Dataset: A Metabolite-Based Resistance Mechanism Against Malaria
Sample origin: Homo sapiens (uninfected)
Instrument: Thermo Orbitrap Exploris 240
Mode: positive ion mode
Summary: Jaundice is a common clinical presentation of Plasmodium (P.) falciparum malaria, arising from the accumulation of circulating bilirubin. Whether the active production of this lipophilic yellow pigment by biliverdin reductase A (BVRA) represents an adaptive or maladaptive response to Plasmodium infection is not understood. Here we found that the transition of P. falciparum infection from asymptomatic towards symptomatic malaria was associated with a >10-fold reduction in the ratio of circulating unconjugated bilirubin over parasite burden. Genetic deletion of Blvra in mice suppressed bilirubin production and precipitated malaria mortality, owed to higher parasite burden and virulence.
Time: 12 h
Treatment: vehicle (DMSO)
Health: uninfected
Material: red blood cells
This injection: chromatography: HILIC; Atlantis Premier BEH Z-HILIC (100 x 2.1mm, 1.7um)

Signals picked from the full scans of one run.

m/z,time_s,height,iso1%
800.419,1002,2.9e5,-
803.418,1002,2.9e5,-
805.311,1002,2.8e5,-
794.314,1002,2.8e5,-
760.699,1002,2.6e5,-
851.444,1002,2.5e5,-
897.642,1002,2.3e5,-
802.048,1002,2.3e5,-
889.409,1002,2.2e5,-
847.662,1002,2.1e5,-
155.030,1003,6.0e5,-
798.579,1003,5.9e5,-
888.291,1003,5.4e5,-
799.631,1003,5.0e5,-
128.019,1003,4.9e5,-
779.609,1003,4.2e5,-
893.645,1003,4.0e5,-
844.053,1003,3.9e5,-
798.632,1003,3.7e5,-
800.365,1003,3.5e5,-
847.496,1003,3.4e5,-
848.885,1003,3.0e5,-
172.133,1003,3.0e5,-
722.143,1003,2.9e5,-
845.719,1003,2.9e5,95
839.441,1003,2.8e5,-
897.406,1003,2.6e5,-
894.760,1003,2.6e5,-
765.302,1003,2.6e5,-
892.586,1003,2.5e5,-
192.062,1003,2.4e5,-
188.128,1003,1.6e5,-
146.030,1003,1.4e5,-
842.944,1004,6.0e5,-
891.763,1004,5.9e5,-
845.108,1004,5.1e5,-
223.989,1004,4.6e5,-
241.999,1004,4.2e5,-
797.683,1004,4.1e5,-
893.703,1004,3.5e5,-
847.051,1004,3.1e5,-
888.527,1004,3.0e5,-
846.386,1004,2.9e5,-
850.053,1004,2.9e5,-
722.382,1004,2.8e5,-
756.549,1004,2.6e5,-
851.719,1004,2.4e5,-
758.801,1004,2.2e5,-
779.791,1004,2.2e5,-
858.450,1004,2.1e5,-
849.274,1004,2.0e5,-
804.627,1004,2.0e5,-
847.827,1004,1.9e5,-
123.040,1004,1.7e5,-
309.974,1004,1.6e5,-
893.115,1005,5.7e5,-
893.526,1005,5.2e5,-
844.719,1005,5.0e5,93
798.000,1005,4.6e5,-
800.629,1005,4.5e5,-
804.419,1005,4.2e5,-
800.682,1005,4.1e5,-
801.682,1005,3.8e5,-
794.576,1005,3.8e5,-
796.473,1005,3.6e5,-
892.528,1005,3.3e5,-
794.050,1005,3.2e5,-
850.112,1005,3.1e5,145
848.941,1005,3.0e5,-
797.843,1005,3.0e5,-
848.218,1005,2.6e5,-
895.937,1005,2.4e5,-
857.669,1005,2.3e5,-
94.045,1005,2.2e5,-
896.233,1005,2.1e5,-
899.111,1005,1.9e5,-
765.498,1005,1.8e5,-
893.409,1006,5.8e5,-
795.999,1006,4.4e5,-
845.164,1006,4.2e5,-
800.789,1006,4.0e5,-
794.788,1006,3.8e5,-
888.468,1006,3.6e5,-
801.944,1006,3.4e5,-
797.580,1006,3.2e5,-
847.994,1006,3.2e5,72
337.969,1006,3.2e5,-
760.600,1006,3.1e5,-
756.350,1006,2.9e5,-
895.521,1006,2.6e5,-
849.496,1006,2.5e5,-
805.526,1006,2.4e5,-
888.408,1006,2.1e5,-
794.208,1006,2.1e5,-
845.995,1006,1.9e5,-
837.998,1006,1.8e5,-
758.400,1007,5.8e5,-
796.105,1007,4.9e5,-
845.884,1007,3.3e5,-
759.201,1007,3.1e5,-
